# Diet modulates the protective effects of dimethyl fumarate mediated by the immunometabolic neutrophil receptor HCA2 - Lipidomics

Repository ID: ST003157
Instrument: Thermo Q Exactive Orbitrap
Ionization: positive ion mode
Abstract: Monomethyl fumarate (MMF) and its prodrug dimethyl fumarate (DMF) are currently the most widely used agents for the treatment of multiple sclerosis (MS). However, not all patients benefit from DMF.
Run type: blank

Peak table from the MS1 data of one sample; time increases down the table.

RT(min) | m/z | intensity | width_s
29.12 | 1222.994 | 1.8e4 | 25
29.12 | 625.121 | 1.8e4 | 8
29.15 | 750.796 | 2.4e4 | 47
29.15 | 604.555 | 2.0e4 | 12
29.15 | 873.839 | 2.0e4 | 9
29.15 | 489.146 | 1.8e4 | 14
29.17 | 930.778 | 2.4e4 | 26
29.17 | 874.788 | 2.0e4 | 23
29.19 | 1220.827 | 2.0e4 | 47
29.21 | 1168.748 | 3.5e4 | 337
29.21 | 935.864 | 2.2e4 | 42
29.21 | 1186.752 | 1.9e4 | 16
29.21 | 1195.770 | 1.7e4 | 18
29.23 | 301.141 | 2.4e4 | 278
29.23 | 666.592 | 2.1e4 | 105
29.23 | 905.837 | 2.0e4 | 18
29.23 | 745.861 | 1.9e4 | 18
29.23 | 632.586 | 1.8e4 | 25
29.26 | 760.223 | 1.9e4 | 32
29.26 | 641.839 | 1.9e4 | 16
29.26 | 772.885 | 1.8e4 | 8
29.28 | 694.834 | 4.2e4 | 882
29.28 | 816.842 | 2.6e4 | 65
29.28 | 1277.772 | 2.2e4 | 11
29.28 | 1101.035 | 2.1e4 | 29
29.28 | 614.485 | 2.0e4 | 48
29.28 | 1083.124 | 1.7e4 | 9
29.28 | 694.623 | 1.6e4 | 9
29.30 | 1342.785 | 2.5e4 | 22
29.32 | 546.832 | 1.7e4 | 11
29.35 | 854.858 | 2.2e4 | 28
29.35 | 699.597 | 2.2e4 | 30
29.35 | 1022.826 | 2.1e4 | 35
29.35 | 734.881 | 1.8e4 | 19
29.35 | 483.460 | 1.6e4 | 10
29.35 | 625.121 | 1.6e4 | 11
29.37 | 569.943 | 2.0e4 | 69
29.39 | 911.816 | 2.7e4 | 72
29.39 | 941.962 | 2.2e4 | 59
29.39 | 919.817 | 2.2e4 | 25
